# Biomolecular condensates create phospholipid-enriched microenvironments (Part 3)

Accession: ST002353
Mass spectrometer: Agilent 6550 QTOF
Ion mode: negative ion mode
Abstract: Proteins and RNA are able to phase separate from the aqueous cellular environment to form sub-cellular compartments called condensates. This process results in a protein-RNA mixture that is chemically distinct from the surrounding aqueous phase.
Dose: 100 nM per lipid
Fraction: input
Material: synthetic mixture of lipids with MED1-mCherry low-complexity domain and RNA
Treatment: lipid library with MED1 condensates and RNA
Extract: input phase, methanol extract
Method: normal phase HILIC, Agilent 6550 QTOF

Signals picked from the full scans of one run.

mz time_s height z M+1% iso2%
168.991 593 1.5e4 - - -
133.014 594 1.8e4 - - -
170.013 594 1.5e4 - - -
194.990 594 1.3e4 - - -
358.021 595 2.5e4 - - -
190.035 595 1.7e4 - - -
211.134 595 1.6e4 - - -
94.981 596 2.0e4 - - -
199.170 596 1.7e4 - - -
404.068 596 1.3e4 - - -
288.998 597 2.9e4 - - -
174.041 597 2.7e4 - - -
252.915 597 2.2e4 - - -
94.994 597 2.0e4 - - -
465.036 597 2.0e4 - - -
241.217 597 1.8e4 - - -
303.188 597 1.7e4 - - -
242.987 597 1.6e4 - - -
186.974 598 2.4e4 - - -
384.077 598 1.9e4 - - -
407.021 598 1.6e4 - - -
195.906 598 1.4e4 - - -
344.039 599 3.1e4 - - -
365.063 599 2.8e4 - - -
131.035 599 2.5e4 - - -
277.181 599 2.4e4 - - -
154.948 599 2.1e4 - - -
157.123 599 2.1e4 - - -
141.017 599 2.0e4 - - -
284.268 599 1.9e4 - - -
253.002 599 1.6e4 - - -
132.031 599 1.5e4 - - -
170.082 600 2.5e4 - - -
161.021 600 1.9e4 - - -
341.004 600 1.9e4 - - -
256.236 600 1.7e4 - - -
323.019 600 1.3e4 - - -
207.139 601 2.0e4 - - -
138.986 601 1.8e4 - - -
171.139 601 1.6e4 - - -
293.891 601 1.6e4 - - -
405.158 601 1.5e4 - - -
169.017 602 3.0e4 - - -
373.010 602 2.1e4 - - -
316.043 602 2.0e4 - - -
619.172 602 1.8e4 - - -
145.540 607 3.2e4 - - -
261.073 622 3.5e4 - - -
307.101 622 3.3e4 - - -
392.011 623 3.5e4 - - -
241.145 623 3.5e4 - - -
262.069 623 3.3e4 - - -
117.020 623 3.3e4 - - -
217.003 627 3.6e4 - - -
203.104 646 3.0e4 - - -
290.222 648 3.1e4 - - -
935.194 657 2.5e4 - - -
264.907 661 2.3e4 - - -
324.873 661 1.6e4 - - -
382.843 662 1.8e4 - - -
244.954 663 2.1e4 - - -
190.965 663 1.7e4 - - -
318.884 664 3.3e4 - - -
424.854 664 2.2e4 - - -
260.914 664 1.9e4 - - -
300.874 664 1.8e4 - - -
185.057 666 2.9e4 - - -
234.920 666 1.6e4 - - -
564.794 668 2.0e4 - - -
156.998 669 3.2e4 - - -
181.940 670 2.0e4 - - -
484.822 670 1.9e4 - - -
482.825 672 3.0e4 - - -
480.830 673 2.0e4 - - -
344.882 674 2.5e4 - - -
285.914 674 2.4e4 - - -
175.073 675 3.0e4 - - -
188.976 675 1.9e4 - - -
282.919 676 3.3e4 - - -
323.186 676 2.1e4 - - -
283.918 677 2.4e4 - - -
99.009 677 2.1e4 - - -
224.948 678 1.8e4 - - -
342.886 679 3.5e4 - - -
234.158 679 2.2e4 - - -
561.032 683 2.1e4 - - -
61.988 684 2.4e4 - - -
185.082 684 2.1e4 - - -
162.984 686 2.8e4 - - -
343.996 687 2.1e4 - - -
417.064 690 2.2e4 - - -
222.952 691 2.1e4 - - -
144.990 693 2.6e4 - - -
142.980 694 3.6e4 - - -
203.946 701 3.4e4 - - -
141.017 706 3.0e4 - - -
130.944 711 2.8e4 - - -
919.228 712 2.8e4 - - -
200.950 717 2.9e4 - - -
323.186 717 2.3e4 - - -
473.034 720 2.4e4 - - -
261.073 723 2.4e4 - - -
185.083 731 2.4e4 - - -
174.952 736 2.5e4 - - -
261.073 743 2.3e4 - - -
96.976 747 2.7e4 - - -
370.062 749 2.4e4 - - -
392.011 751 2.4e4 - - -
242.986 762 3.3e4 - - -
185.082 776 2.6e4 - - -
185.082 790 2.5e4 - - -
310.174 792 2.3e4 - - -
207.139 793 2.4e4 - - -
289.508 795 2.5e4 - - -
352.052 801 2.9e4 - - -
333.039 802 3.5e4 - - -
370.062 808 2.4e4 - - -
207.139 814 2.7e4 - - -
261.073 815 2.6e4 - - -
491.044 826 3.1e4 - - -
288.950 827 2.8e4 - - -
207.139 837 2.4e4 - - -
207.139 861 2.5e4 - - -
193.087 862 3.2e4 - - -
185.082 872 2.8e4 - - -
96.961 873 2.4e4 - - -
207.139 889 2.5e4 - - -
340.001 890 3.4e4 - - -
185.082 891 2.8e4 - - -
261.073 893 2.6e4 - - -
289.569 914 2.4e4 - - -
607.132 927 2.7e4 - - -
138.987 927 2.5e4 - - -
96.961 934 2.5e4 - - -
316.044 940 3.1e4 - - -
487.050 941 2.7e4 - - -
207.139 941 2.5e4 - - -
289.531 955 2.5e4 - - -
288.950 965 3.4e4 - - -
242.986 974 2.5e4 - - -
607.132 975 2.4e4 - - -
487.050 992 2.6e4 - - -
484.880 999 2.5e4 - - -
242.985 1006 2.5e4 - - -
272.937 1017 2.8e4 - - -
123.044 1032 2.5e4 - - -
261.073 1035 2.5e4 - - -
145.540 1039 1.7e4 - - -
215.068 1041 1.6e4 - - -
461.964 1043 2.4e4 - - -
316.045 1046 2.9e4 - - -
320.118 1046 2.1e4 - - -
231.175 1050 9.0e3 - - -
351.914 1050 6.4e3 - - -
380.906 1050 6.3e3 - - -
234.005 1050 6.2e3 - - -
405.159 1051 2.7e4 - - -
340.000 1051 2.1e4 - - -
226.991 1051 9.0e3 - - -
304.115 1051 8.8e3 - - -
737.047 1051 8.3e3 - - -
272.088 1051 7.7e3 - - -
161.020 1051 7.1e3 - - -
453.998 1052 1.9e4 1 29 -
227.092 1052 1.1e4 - - -
326.030 1052 7.0e3 - - -
236.105 1052 5.4e3 - - -
170.083 1053 1.3e4 - - -
174.041 1053 7.9e3 - - -
209.154 1053 5.3e3 - - -
127.076 1054 2.8e4 - - -
283.264 1054 2.7e4 - - -
172.070 1054 2.1e4 - - -
129.020 1054 6.3e3 - - -
306.908 1054 4.6e3 - - -
186.085 1055 7.8e3 - - -
295.183 1055 5.5e3 - - -
281.070 1055 5.2e3 - - -
154.062 1055 4.6e3 - - -
462.967 1055 4.6e3 - - -
124.013 1055 3.8e3 - - -
467.140 1056 2.7e4 1 33 19
210.932 1056 1.9e4 - - -
116.928 1056 1.6e4 - - -
293.891 1056 7.1e3 - - -
327.181 1056 6.8e3 - - -
190.997 1056 6.1e3 - - -
182.981 1056 6.0e3 - - -
249.185 1056 5.2e3 - - -
75.009 1056 4.9e3 - - -
238.981 1056 4.8e3 - - -
129.092 1056 4.8e3 - - -
283.118 1056 4.7e3 - - -
255.124 1056 4.4e3 - - -
192.992 1056 4.4e3 - - -
360.043 1056 4.2e3 - - -
183.003 1056 4.1e3 - - -
396.870 1056 3.9e3 - - -
175.956 1056 3.9e3 - - -
337.050 1056 3.8e3 - - -
531.978 1056 3.2e3 - - -
543.101 1056 3.2e3 - - -
481.155 1057 9.8e3 - - -
277.146 1057 7.0e3 - - -
253.108 1057 5.4e3 - - -
297.279 1057 5.4e3 - - -
271.941 1057 4.1e3 - - -
281.174 1057 4.0e3 - - -
39.004 1057 3.7e3 - - -
497.151 1058 2.5e4 1 29 20
561.113 1058 1.3e4 1 29 -
209.935 1058 5.3e3 - - -
308.192 1058 5.1e3 - - -
213.150 1058 3.7e3 - - -
371.868 1058 3.6e3 - - -
347.067 1058 3.4e3 - - -
254.147 1058 3.3e3 - - -
243.153 1058 3.2e3 - - -
276.969 1059 2.7e4 - - -
359.046 1059 2.0e4 1 25 -
286.912 1059 1.6e4 - - -
354.946 1059 1.1e4 - - -
72.993 1059 7.2e3 - - -
306.962 1059 6.2e3 - - -
294.890 1059 5.6e3 - - -
437.023 1059 5.3e3 - - -
224.949 1059 5.2e3 - - -
235.954 1060 2.1e4 - - -
543.967 1060 8.6e3 - - -
545.116 1060 5.6e3 - - -
311.902 1060 5.6e3 - - -
379.251 1060 5.5e3 - - -
235.005 1060 5.1e3 - - -
423.003 1060 5.0e3 - - -
189.973 1060 4.2e3 - - -
270.142 1060 3.2e3 - - -
288.909 1061 8.7e3 - - -
182.986 1061 5.5e3 - - -
312.900 1061 5.5e3 - - -
115.076 1061 5.3e3 - - -
364.890 1061 4.6e3 - - -
302.929 1061 4.3e3 - - -
324.924 1061 4.0e3 - - -
256.236 1062 7.5e3 - - -
368.962 1062 7.1e3 - - -
159.066 1062 6.3e3 - - -
373.062 1062 5.1e3 - - -
211.973 1062 4.3e3 - - -
352.858 1062 3.9e3 - - -
372.867 1062 3.6e3 - - -
100.934 1063 6.8e3 - - -
233.979 1063 6.1e3 - - -
315.929 1063 5.8e3 - - -
169.964 1063 5.5e3 - - -
391.908 1063 5.4e3 - - -
395.243 1063 4.7e3 - - -
430.835 1063 4.1e3 - - -
142.996 1064 6.2e3 - - -
214.968 1064 5.2e3 - - -
415.108 1065 7.7e3 - - -
235.134 1065 4.4e3 - - -
151.076 1065 3.8e3 - - -
327.946 1066 5.8e3 - - -
1035.994 1066 4.7e3 - - -
373.008 1066 4.3e3 - - -
42.001 1066 3.5e3 - - -
227.040 1067 5.0e3 - - -
235.098 1067 4.0e3 - - -
281.249 1067 3.5e3 - - -
277.146 1069 6.3e3 - - -
358.994 1069 5.6e3 - - -
340.927 1069 4.3e3 - - -
261.011 1069 4.0e3 - - -
131.073 1070 4.2e3 - - -
110.994 1072 1.5e4 - - -
234.979 1072 4.5e3 - - -
263.165 1072 4.1e3 - - -
132.924 1073 6.3e3 - - -
225.022 1073 4.3e3 - - -
253.105 1074 4.4e3 - - -
142.996 1075 6.4e3 - - -
137.027 1076 7.2e3 - - -
208.142 1076 5.7e3 - - -
197.959 1076 4.5e3 - - -
256.965 1076 3.9e3 - - -
143.022 1080 3.5e4 - - -
113.022 1082 3.3e4 - - -
504.997 1082 5.7e3 - - -
250.148 1082 5.2e3 - - -
182.965 1082 5.0e3 - - -
195.025 1083 1.1e4 - - -
265.109 1083 1.0e4 - - -
311.177 1083 6.8e3 - - -
249.973 1083 5.2e3 - - -
337.235 1084 4.8e3 - - -
521.035 1086 1.5e4 - - -
326.993 1086 6.6e3 - - -
190.999 1087 8.6e3 - - -
551.031 1087 7.5e3 - - -
140.204 1087 4.9e3 - - -
349.063 1088 2.7e4 - - -
241.109 1088 1.7e4 - - -
83.011 1088 8.0e3 - - -
96.977 1089 2.8e4 - - -
113.993 1089 8.4e3 - - -
129.092 1089 5.2e3 - - -
213.038 1090 1.5e4 - - -
513.067 1090 5.3e3 - - -
127.001 1091 2.1e4 - - -
469.028 1091 2.0e4 - - -
655.420 1091 8.1e3 - - -
431.065 1092 1.1e4 - - -
249.149 1092 9.7e3 - - -
422.996 1092 7.9e3 - - -
440.034 1092 5.6e3 - - -
418.967 1093 5.9e3 - - -
182.986 1093 5.3e3 - - -
258.989 1094 8.6e3 - - -
603.038 1094 6.0e3 - - -
439.032 1095 3.1e4 - - -
227.040 1095 5.5e3 - - -
254.961 1096 3.3e4 - - -
157.123 1097 1.0e4 - - -
195.139 1097 8.2e3 - - -
395.244 1097 5.5e3 - - -
181.009 1098 1.8e4 - - -
90.986 1098 1.7e4 - - -
340.994 1098 1.3e4 - - -
252.133 1098 7.1e3 - - -
522.951 1098 4.9e3 - - -
418.912 1099 7.2e3 - - -
255.962 1099 5.4e3 - - -
337.235 1099 4.8e3 - - -
242.986 1100 3.3e4 - - -
390.036 1100 1.5e4 - - -
263.012 1100 1.1e4 - - -
440.948 1100 8.6e3 - - -
143.108 1100 8.0e3 - - -
336.964 1101 1.3e4 - - -
233.979 1101 4.9e3 - - -
183.064 1102 8.5e3 - - -
268.978 1102 7.5e3 - - -
277.028 1102 6.9e3 - - -
391.173 1103 1.5e4 - - -
358.946 1104 1.4e4 - - -
297.279 1104 4.9e3 - - -
227.202 1105 1.5e4 - - -
240.132 1105 9.5e3 - - -
325.196 1105 4.8e3 - - -
306.908 1105 4.5e3 - - -
170.018 1106 8.3e3 - - -
375.178 1106 5.8e3 - - -
171.023 1106 5.2e3 - - -
267.122 1106 4.4e3 - - -
142.996 1107 6.9e3 - - -
183.033 1107 6.4e3 - - -
219.103 1109 7.4e3 - - -
244.984 1110 1.5e4 - - -
369.192 1110 6.5e3 - - -
327.946 1111 6.1e3 - - -
236.106 1111 4.2e3 - - -
336.050 1112 1.6e4 - - -
215.005 1112 7.3e3 - - -
315.930 1112 6.7e3 - - -
44.997 1113 1.6e4 - - -
391.908 1113 7.1e3 - - -
249.972 1113 5.0e3 - - -
251.093 1114 2.5e4 1 18 -
201.990 1114 1.2e4 - - -
195.066 1114 1.0e4 - - -
185.155 1114 5.2e3 - - -
68.996 1114 2.1e4 - - -
194.989 1116 1.4e4 - - -
267.086 1116 1.0e4 - - -
373.062 1116 5.3e3 - - -
337.234 1116 4.6e3 - - -
269.139 1117 1.8e4 - - -
405.185 1117 7.2e3 - - -
151.076 1117 5.0e3 - - -
235.953 1118 2.0e4 - - -
61.018 1118 1.8e4 - - -
144.993 1118 1.4e4 - - -
213.186 1118 7.5e3 - - -
351.221 1118 6.4e3 - - -
277.969 1118 4.7e3 - - -
131.035 1119 3.0e4 - - -
313.931 1119 2.4e4 - - -
314.928 1119 2.3e4 - - -
225.143 1119 1.2e4 - - -
368.963 1119 8.4e3 - - -
326.992 1119 7.8e3 - - -
297.170 1119 6.2e3 - - -
182.986 1119 5.5e3 - - -
300.967 1119 4.4e3 - - -
235.162 1119 3.8e3 - - -
242.148 1119 2.1e4 - - -
370.868 1119 1.6e4 - - -
199.134 1119 9.1e3 - - -
197.081 1119 7.3e3 - - -
430.835 1119 5.9e3 - - -
